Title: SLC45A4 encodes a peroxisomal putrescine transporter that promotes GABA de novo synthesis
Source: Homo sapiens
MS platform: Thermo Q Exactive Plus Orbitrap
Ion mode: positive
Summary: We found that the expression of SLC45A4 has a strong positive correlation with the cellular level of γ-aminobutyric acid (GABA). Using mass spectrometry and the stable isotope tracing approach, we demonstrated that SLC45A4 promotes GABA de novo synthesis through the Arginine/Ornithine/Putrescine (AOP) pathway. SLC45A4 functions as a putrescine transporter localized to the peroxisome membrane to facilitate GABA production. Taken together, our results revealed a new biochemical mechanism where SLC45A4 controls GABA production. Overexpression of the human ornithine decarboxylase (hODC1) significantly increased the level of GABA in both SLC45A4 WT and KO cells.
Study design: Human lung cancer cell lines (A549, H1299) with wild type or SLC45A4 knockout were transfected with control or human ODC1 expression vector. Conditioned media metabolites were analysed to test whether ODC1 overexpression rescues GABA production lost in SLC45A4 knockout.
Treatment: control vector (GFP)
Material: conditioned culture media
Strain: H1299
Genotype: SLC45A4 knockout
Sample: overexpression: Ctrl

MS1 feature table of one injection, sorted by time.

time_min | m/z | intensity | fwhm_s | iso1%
15.59 | 202.994 | 5.6e4 | 108 | -
15.59 | 157.975 | 4.9e4 | 35 | -
15.60 | 139.012 | 8.3e4 | 18 | -
15.60 | 386.239 | 8.1e4 | 161 | -
15.60 | 186.996 | 7.5e4 | 29 | -
15.60 | 284.134 | 5.3e4 | 14 | -
15.60 | 239.978 | 4.9e4 | 44 | -
15.61 | 175.001 | 1.6e5 | 32 | -
15.61 | 116.090 | 9.5e4 | 115 | -
15.61 | 222.055 | 5.7e4 | 46 | -
15.61 | 414.270 | 4.6e4 | 23 | -
15.62 | 200.023 | 1.5e5 | 22 | -
15.62 | 247.004 | 1.5e5 | 20 | -
15.62 | 206.078 | 8.6e4 | 26 | -
15.62 | 460.276 | 8.3e4 | 65 | -
15.62 | 176.997 | 6.8e4 | 26 | -
15.62 | 119.086 | 6.1e4 | 3 | -
15.62 | 124.024 | 5.2e4 | 14 | -
15.62 | 207.018 | 5.0e4 | 5 | -
15.62 | 219.110 | 1.5e5 | 29 | -
15.62 | 416.249 | 1.3e5 | 148 | -
15.62 | 262.982 | 7.2e4 | 23 | -
15.62 | 257.933 | 5.4e4 | 20 | -
15.63 | 104.993 | 1.6e5 | 262 | -
15.63 | 104.107 | 1.2e5 | 130 | -
15.63 | 173.129 | 6.6e4 | 558 | -
15.63 | 111.017 | 4.8e4 | 35 | -
15.63 | 184.046 | 1.5e5 | 18 | -
15.63 | 200.989 | 5.3e4 | 47 | -
15.63 | 167.118 | 4.8e4 | 4 | -
15.64 | 241.050 | 1.1e5 | 20 | -
15.64 | 89.116 | 4.9e4 | 69 | -
15.64 | 157.084 | 4.6e4 | 19 | -
15.65 | 372.223 | 1.8e5 | 149 | -
15.65 | 166.052 | 9.5e4 | 26 | -
15.65 | 183.062 | 8.7e4 | 22 | -
15.65 | 446.260 | 6.1e4 | 32 | -
15.65 | 267.144 | 5.8e4 | 211 | -
15.65 | 119.086 | 5.6e4 | 3 | -
15.65 | 300.166 | 5.3e4 | 5 | -
15.65 | 395.240 | 4.6e4 | 19 | -
15.65 | 650.396 | 4.5e4 | 4 | -
15.66 | 166.055 | 4.8e4 | 12 | -
15.66 | 203.223 | 4.7e4 | 8 | -
15.66 | 206.028 | 1.2e5 | 24 | -
15.66 | 312.166 | 6.2e4 | 627 | -
15.66 | 504.302 | 5.5e4 | 22 | -
15.66 | 261.131 | 4.5e4 | 23 | -
15.67 | 225.072 | 1.8e5 | 20 | -
15.67 | 152.203 | 1.0e5 | 14 | -
15.67 | 160.097 | 7.1e4 | 112 | -
15.67 | 329.007 | 5.3e4 | 14 | -
15.67 | 344.192 | 4.7e4 | 10 | -
15.67 | 253.128 | 1.6e5 | 151 | -
15.68 | 167.049 | 1.3e5 | 25 | -
15.68 | 244.166 | 8.3e4 | 42 | -
15.68 | 119.082 | 6.7e4 | 150 | -
15.68 | 298.150 | 6.5e4 | 147 | -
15.68 | 75.101 | 5.7e4 | 42 | -
15.68 | 342.177 | 5.6e4 | 25 | -
15.69 | 113.108 | 1.6e5 | 513 | -
15.69 | 145.097 | 7.3e4 | 343 | -
15.69 | 134.056 | 4.8e4 | 14 | -
15.70 | 90.092 | 1.7e5 | 133 | -
15.70 | 252.171 | 9.1e4 | 34 | -
15.70 | 156.949 | 6.7e4 | 16 | -
15.70 | 222.113 | 6.7e4 | 181 | -
15.70 | 159.113 | 6.0e4 | 254 | -
15.70 | 255.120 | 6.0e4 | 32 | -
15.70 | 134.118 | 5.6e4 | 113 | -
15.70 | 300.646 | 4.6e4 | 2 | -
15.70 | 243.983 | 4.5e4 | 7 | -
15.70 | 165.076 | 1.5e5 | 103 | -
15.70 | 211.095 | 6.3e4 | 22 | -
15.70 | 120.102 | 5.6e4 | 47 | -
15.70 | 386.202 | 5.3e4 | 18 | -
15.70 | 415.780 | 4.9e4 | 13 | -
15.71 | 343.145 | 2.8e5 | 16 | -
15.71 | 152.071 | 1.2e5 | 165 | -
15.71 | 99.045 | 8.6e4 | 144 | -
15.71 | 138.055 | 8.2e4 | 159 | -
15.71 | 175.119 | 8.2e4 | 39 | -
15.71 | 87.067 | 7.9e4 | 27 | -
15.71 | 147.113 | 7.4e4 | 59 | -
15.71 | 139.135 | 6.2e4 | 39 | -
15.71 | 241.105 | 6.2e4 | 129 | -
15.71 | 131.082 | 6.0e4 | 123 | -
15.71 | 351.178 | 4.7e4 | 4 | -
15.71 | 213.160 | 4.5e4 | 6 | -
15.72 | 259.115 | 5.5e4 | 223 | -
15.72 | 121.040 | 9.2e4 | 74 | -
15.72 | 240.108 | 6.6e4 | 65 | -
15.72 | 162.113 | 5.7e4 | 39 | -
15.72 | 125.033 | 5.4e4 | 15 | -
15.73 | 146.093 | 6.1e4 | 41 | -
15.73 | 205.107 | 4.7e4 | 34 | -
15.74 | 116.046 | 2.1e5 | 99 | -
15.74 | 147.065 | 6.7e4 | 138 | -
15.74 | 112.040 | 6.3e4 | 90 | -
15.74 | 203.053 | 5.4e4 | 80 | -
15.74 | 216.123 | 4.6e4 | 6 | -
15.74 | 437.793 | 4.5e4 | 5 | -
15.75 | 206.103 | 4.6e4 | 32 | -
15.76 | 235.118 | 1.8e5 | 140 | -
15.76 | 226.144 | 7.4e4 | 554 | -
15.76 | 182.082 | 5.1e4 | 32 | -
15.76 | 183.113 | 4.5e4 | 41 | -
15.76 | 113.035 | 9.5e4 | 103 | -
15.76 | 343.647 | 8.2e4 | 18 | -
15.76 | 188.092 | 6.3e4 | 164 | -
15.76 | 199.046 | 6.1e4 | 79 | -
15.76 | 216.160 | 4.8e4 | 15 | -
15.76 | 724.470 | 4.8e4 | 35 | -
15.76 | 266.124 | 4.5e4 | 6 | -
15.77 | 234.170 | 1.5e5 | 37 | -
15.77 | 254.124 | 1.0e5 | 164 | -
15.77 | 342.212 | 8.8e4 | 181 | -
15.77 | 178.108 | 8.6e4 | 170 | -
15.77 | 103.039 | 7.5e4 | 122 | -
15.77 | 280.175 | 6.1e4 | 122 | -
15.77 | 429.275 | 6.1e4 | 37 | -
15.77 | 198.113 | 6.0e4 | 179 | -
15.77 | 281.159 | 5.7e4 | 41 | -
15.77 | 76.076 | 5.6e4 | 46 | -
15.77 | 161.092 | 5.3e4 | 11 | -
15.77 | 168.066 | 5.2e4 | 22 | -
15.77 | 327.201 | 4.9e4 | 34 | -
15.77 | 174.113 | 1.3e5 | 155 | -
15.77 | 164.092 | 9.9e4 | 106 | -
15.77 | 209.139 | 4.5e4 | 5 | -
15.77 | 407.263 | 4.5e4 | 2 | -
15.78 | 132.066 | 6.4e4 | 115 | -
15.78 | 212.128 | 5.5e4 | 126 | -
15.78 | 158.922 | 5.4e4 | 47 | -
15.78 | 191.092 | 5.2e4 | 52 | -
15.78 | 246.170 | 4.4e4 | 8 | -
15.78 | 188.128 | 2.8e5 | 156 | -
15.78 | 298.186 | 1.2e5 | 612 | -
15.78 | 262.907 | 9.5e4 | 24 | -
15.78 | 123.085 | 9.4e4 | 119 | -
15.78 | 241.031 | 4.8e4 | 27 | -
15.79 | 114.067 | 6.3e4 | 146 | -
15.80 | 162.076 | 2.0e5 | 81 | -
15.80 | 172.097 | 9.3e4 | 151 | -
15.80 | 351.178 | 4.9e4 | 3 | -
15.81 | 148.097 | 2.7e5 | 160 | -
15.81 | 136.062 | 2.3e5 | 547 | -
15.81 | 222.062 | 1.1e5 | 32 | -
15.81 | 210.097 | 9.3e4 | 137 | -
15.81 | 145.061 | 8.2e4 | 74 | -
15.81 | 117.066 | 6.8e4 | 155 | -
15.81 | 218.139 | 5.6e4 | 91 | -
15.81 | 240.925 | 5.5e4 | 30 | -
15.81 | 606.370 | 5.4e4 | 9 | -
15.81 | 365.106 | 5.3e4 | 18 | -
15.81 | 259.129 | 4.5e4 | 4 | -
15.81 | 258.170 | 4.5e4 | 3 | -
15.81 | 254.160 | 1.8e5 | 357 | -
15.81 | 86.061 | 1.6e5 | 152 | -
15.81 | 237.134 | 7.1e4 | 157 | -
15.81 | 158.067 | 7.0e4 | 32 | -
15.81 | 266.160 | 5.5e4 | 24 | -
15.81 | 197.128 | 4.8e4 | 10 | -
15.81 | 170.137 | 4.7e4 | 2 | -
15.82 | 392.265 | 5.1e4 | 13 | -
15.82 | 202.108 | 5.1e4 | 38 | -
15.83 | 90.056 | 2.1e5 | 83 | -
15.83 | 128.071 | 9.6e4 | 146 | -
15.83 | 192.123 | 9.2e4 | 333 | -
15.83 | 96.056 | 6.5e4 | 348 | -
15.83 | 189.124 | 5.3e4 | 21 | -
15.84 | 159.077 | 6.8e4 | 69 | -
15.84 | 98.061 | 6.5e4 | 168 | -
15.84 | 89.055 | 5.9e4 | 73 | -
15.84 | 178.072 | 4.5e4 | 15 | -
15.84 | 244.191 | 1.8e5 | 214 | -
15.84 | 221.140 | 1.2e5 | 117 | -
15.84 | 120.066 | 1.2e5 | 78 | -
15.84 | 143.057 | 1.1e5 | 63 | -
15.84 | 202.144 | 8.0e4 | 175 | -
15.84 | 344.207 | 6.5e4 | 80 | -
15.84 | 158.118 | 6.0e4 | 717 | -
15.84 | 187.144 | 5.4e4 | 47 | -
15.84 | 236.149 | 4.7e4 | 4 | -
15.85 | 194.103 | 1.7e5 | 166 | -
15.85 | 227.089 | 7.3e4 | 44 | -
15.85 | 148.061 | 5.6e4 | 55 | -
15.85 | 176.092 | 5.2e4 | 73 | -
15.85 | 184.097 | 4.8e4 | 22 | -
15.85 | 113.046 | 1.6e5 | 164 | -
15.85 | 141.041 | 1.5e5 | 25 | -
15.85 | 415.780 | 4.5e4 | 3 | -
15.86 | 204.123 | 6.4e4 | 145 | -
15.87 | 132.077 | 9.3e4 | 104 | -
15.87 | 110.072 | 6.3e4 | 52 | -
15.87 | 147.077 | 1.7e5 | 67 | -
15.87 | 194.139 | 4.6e4 | 4 | -
15.87 | 226.165 | 4.4e4 | 4 | -
15.88 | 216.123 | 5.2e4 | 58 | -
15.88 | 139.076 | 4.8e4 | 4 | -
15.88 | 322.186 | 1.8e5 | 140 | -
15.88 | 176.103 | 8.3e4 | 31 | -
15.88 | 503.330 | 5.7e4 | 6 | -
15.88 | 139.087 | 4.8e4 | 14 | -
15.88 | 144.066 | 4.5e4 | 19 | -
15.88 | 98.072 | 4.4e4 | 4 | -
15.89 | 460.312 | 1.4e5 | 179 | -
15.89 | 208.118 | 6.2e4 | 203 | -
15.89 | 158.056 | 5.3e4 | 22 | -
15.89 | 171.113 | 4.4e4 | 4 | -
15.90 | 228.123 | 1.0e5 | 88 | -
15.90 | 296.171 | 4.7e4 | 8 | -
15.90 | 174.149 | 4.6e4 | 5 | -
15.91 | 106.050 | 6.7e4 | 62 | -
15.91 | 175.108 | 8.7e4 | 136 | -
15.91 | 134.056 | 5.1e4 | 4 | -
15.92 | 197.128 | 4.6e4 | 10 | -
15.92 | 446.260 | 4.4e4 | 8 | -
15.92 | 109.102 | 5.2e4 | 77 | -
15.92 | 117.030 | 5.1e4 | 24 | -
15.93 | 161.081 | 8.3e4 | 339 | -
15.93 | 180.087 | 6.9e4 | 95 | -
15.93 | 220.118 | 6.4e4 | 354 | -
15.93 | 250.058 | 5.4e4 | 33 | -
15.93 | 201.124 | 5.2e4 | 72 | -
15.93 | 213.160 | 5.2e4 | 118 | -
15.94 | 220.926 | 1.6e5 | 129 | -
15.94 | 146.081 | 1.2e5 | 137 | -
15.94 | 211.097 | 8.4e4 | 11 | -
15.94 | 205.143 | 6.2e4 | 190 | -
15.94 | 207.159 | 4.6e4 | 7 | -
15.94 | 238.092 | 4.4e4 | 3 | -
15.94 | 131.045 | 1.4e5 | 86 | -
15.94 | 266.124 | 4.8e4 | 20 | -
15.94 | 237.164 | 4.6e4 | 12 | -
15.95 | 134.118 | 4.8e4 | 1 | -
15.96 | 224.149 | 5.5e4 | 212 | -
15.96 | 433.284 | 5.3e4 | 25 | -
15.97 | 249.073 | 9.0e4 | 70 | -
15.97 | 407.262 | 4.6e4 | 5 | -
15.97 | 156.102 | 8.4e4 | 163 | -
15.97 | 246.170 | 4.6e4 | 4 | -
15.98 | 328.212 | 7.0e4 | 97 | -
15.98 | 173.081 | 5.2e4 | 20 | -
15.98 | 606.370 | 5.0e4 | 12 | -
15.98 | 272.259 | 4.8e4 | 17 | -
15.99 | 211.096 | 8.1e4 | 2 | -
15.99 | 194.147 | 5.3e4 | 30 | -
16.00 | 190.108 | 4.6e4 | 10 | -
16.00 | 110.061 | 7.3e4 | 832 | -
16.00 | 193.119 | 6.9e4 | 132 | -
16.00 | 259.115 | 5.2e4 | 15 | -
16.00 | 141.091 | 4.5e4 | 12 | -
16.01 | 278.212 | 4.5e4 | 8 | -
16.01 | 255.207 | 4.5e4 | 16 | -
16.01 | 300.892 | 7.3e4 | 81 | -
16.01 | 185.118 | 6.4e4 | 164 | -
16.02 | 130.050 | 1.0e5 | 90 | -
16.02 | 211.133 | 5.3e4 | 66 | -
16.02 | 437.793 | 4.4e4 | 2 | -
16.02 | 316.197 | 2.1e5 | 175 | -
16.02 | 305.159 | 1.4e5 | 139 | -
16.02 | 85.040 | 8.6e4 | 134 | -
16.02 | 395.239 | 4.5e4 | 10 | -
16.03 | 211.097 | 8.6e4 | 7 | -
16.03 | 262.165 | 7.2e4 | 154 | -
16.03 | 191.092 | 4.9e4 | 4 | -
16.05 | 190.108 | 4.7e4 | 6 | -
16.05 | 392.265 | 4.4e4 | 16 | -
16.06 | 184.097 | 5.9e4 | 18 | -
16.06 | 446.260 | 4.7e4 | 9 | -
16.07 | 503.330 | 6.4e4 | 10 | -
16.10 | 227.128 | 8.1e4 | 96 | -
16.10 | 302.197 | 5.5e4 | 479 | -
16.10 | 236.149 | 4.4e4 | 5 | -
16.10 | 209.129 | 9.5e4 | 282 | -
16.11 | 143.118 | 4.7e4 | 29 | -
16.12 | 217.118 | 6.5e4 | 139 | -
16.12 | 170.137 | 5.2e4 | 19 | -
16.12 | 237.164 | 4.9e4 | 7 | -
16.12 | 144.928 | 4.5e4 | 10 | -
16.12 | 351.178 | 5.7e4 | 89 | -
16.12 | 162.113 | 5.1e4 | 7 | -
16.12 | 326.196 | 4.9e4 | 17 | -
16.13 | 371.252 | 7.9e4 | 68 | -
16.13 | 209.139 | 5.0e4 | 25 | -
16.13 | 327.201 | 4.9e4 | 20 | -
16.13 | 207.159 | 4.7e4 | 6 | -
16.13 | 393.766 | 4.5e4 | 3 | -
16.13 | 98.072 | 4.4e4 | 4 | -
16.14 | 328.145 | 8.2e4 | 91 | -
16.14 | 247.034 | 4.5e4 | 3 | -
16.14 | 153.091 | 7.4e4 | 145 | -
16.15 | 95.086 | 5.9e4 | 117 | -
16.15 | 171.113 | 4.5e4 | 2 | -
16.17 | 211.096 | 9.0e4 | 4 | -
16.18 | 154.086 | 6.0e4 | 96 | -
16.19 | 173.081 | 4.9e4 | 11 | -
16.19 | 246.170 | 4.9e4 | 36 | -
16.19 | 437.793 | 4.8e4 | 2 | -
16.20 | 261.131 | 4.9e4 | 14 | -
16.22 | 313.257 | 1.5e5 | 164 | -
16.22 | 115.076 | 8.7e4 | 179 | -
16.22 | 473.302 | 4.6e4 | 4 | -
16.22 | 123.117 | 4.8e4 | 6 | -
16.22 | 162.113 | 4.6e4 | 6 | -
16.22 | 256.264 | 4.6e4 | 24 | -
16.23 | 433.284 | 5.1e4 | 1 | -
16.23 | 187.144 | 4.9e4 | 9 | -
16.23 | 141.091 | 4.4e4 | 8 | -
16.24 | 385.091 | 4.5e4 | 18 | -
16.26 | 223.154 | 1.5e5 | 327 | -
16.26 | 180.160 | 5.3e4 | 27 | -
16.26 | 139.087 | 5.2e4 | 36 | -
16.26 | 240.885 | 4.9e4 | 8 | -
16.27 | 196.097 | 9.2e4 | 162 | -
16.27 | 181.134 | 4.8e4 | 27 | -
16.27 | 168.066 | 4.7e4 | 3 | -
16.27 | 219.123 | 1.0e5 | 175 | -
16.27 | 119.086 | 8.4e4 | 150 | -
16.28 | 211.096 | 8.3e4 | 7 | -
16.28 | 181.122 | 4.8e4 | 3 | -
16.28 | 209.139 | 4.9e4 | 29 | -
16.30 | 123.081 | 9.9e4 | 158 | -
16.31 | 198.185 | 4.8e4 | 40 | -
16.31 | 281.159 | 5.0e4 | 13 | -
16.31 | 196.133 | 4.9e4 | 9 | -
16.32 | 180.982 | 4.5e4 | 8 | -
16.32 | 183.102 | 1.2e5 | 154 | -
16.32 | 372.260 | 6.9e4 | 180 | -
16.32 | 222.149 | 4.8e4 | 30 | -
16.33 | 476.307 | 1.4e5 | 409 | -
16.33 | 437.793 | 4.7e4 | 9 | -
16.34 | 168.102 | 8.9e4 | 681 | -
16.34 | 211.096 | 8.2e4 | 4 | -
16.34 | 158.081 | 6.3e4 | 132 | -
16.34 | 240.884 | 5.5e4 | 4 | -
16.35 | 184.118 | 1.0e5 | 137 | -
16.35 | 213.149 | 5.0e4 | 18 | -
16.35 | 182.082 | 4.6e4 | 23 | -
16.35 | 139.076 | 4.8e4 | 7 | -
16.35 | 89.054 | 4.5e4 | 6 | -
16.36 | 163.112 | 9.6e4 | 317 | -
16.36 | 239.164 | 4.9e4 | 31 | -
16.36 | 183.113 | 4.4e4 | 10 | -
16.37 | 143.082 | 4.9e4 | 20 | -
16.38 | 179.118 | 4.6e4 | 25 | -
16.38 | 606.370 | 4.5e4 | 3 | -
16.38 | 255.207 | 4.4e4 | 11 | -
16.38 | 311.206 | 1.6e5 | 444 | -
16.38 | 592.391 | 1.1e5 | 175 | -
16.38 | 88.040 | 9.0e4 | 156 | -
16.38 | 103.051 | 6.8e4 | 130 | -
16.38 | 237.164 | 5.5e4 | 30 | -
16.38 | 169.002 | 5.3e4 | 66 | -
16.38 | 278.212 | 5.3e4 | 33 | -
16.39 | 124.097 | 7.5e4 | 152 | -
16.39 | 184.889 | 5.0e4 | 18 | -
16.39 | 166.052 | 4.6e4 | 15 | -
16.42 | 407.262 | 4.6e4 | 5 | -
16.43 | 200.989 | 5.0e4 | 13 | -
16.44 | 179.128 | 5.8e4 | 154 | -
16.45 | 230.917 | 4.5e4 | 4 | -
16.45 | 97.065 | 6.7e4 | 159 | -
16.45 | 392.265 | 4.6e4 | 11 | -
16.45 | 250.058 | 4.4e4 | 8 | -
16.46 | 101.035 | 9.3e4 | 112 | -
16.46 | 211.097 | 8.5e4 | 10 | -
16.46 | 169.086 | 7.6e4 | 99 | -
16.46 | 120.102 | 4.7e4 | 3 | -
16.47 | 343.145 | 5.9e4 | 4 | -
16.47 | 448.276 | 4.8e4 | 10 | -
16.47 | 89.072 | 1.5e5 | 601 | -
16.47 | 158.067 | 4.5e4 | 5 | -
16.49 | 131.086 | 1.2e5 | 344 | -
16.49 | 84.045 | 5.0e4 | 57 | -
16.49 | 197.128 | 4.9e4 | 82 | -
16.49 | 169.123 | 4.6e4 | 5 | -
16.49 | 162.113 | 4.4e4 | 26 | -
16.50 | 171.102 | 7.7e4 | 132 | -
16.50 | 280.163 | 1.9e5 | 175 | -
16.50 | 150.113 | 5.1e4 | 116 | -
16.50 | 206.067 | 5.0e4 | 81 | -
16.50 | 255.207 | 4.8e4 | 18 | -
16.50 | 240.108 | 4.6e4 | 16 | -
16.51 | 139.075 | 4.5e4 | 11 | -
16.53 | 211.096 | 7.7e4 | 2 | -
16.53 | 128.107 | 4.7e4 | 3 | -
16.53 | 206.078 | 4.5e4 | 4 | -
16.53 | 225.110 | 4.5e4 | 14 | -
16.53 | 242.175 | 1.2e5 | 169 | -
16.53 | 276.196 | 6.3e4 | 83 | -
16.53 | 288.254 | 4.8e4 | 2 | -
16.53 | 166.052 | 4.5e4 | 16 | -
16.54 | 219.134 | 2.2e5 | 557 | -
16.54 | 341.252 | 6.6e4 | 163 | -
16.54 | 222.149 | 5.2e4 | 15 | -
16.54 | 172.133 | 8.9e4 | 170 | -
16.54 | 111.081 | 8.8e4 | 114 | -
16.54 | 429.275 | 5.6e4 | 13 | -
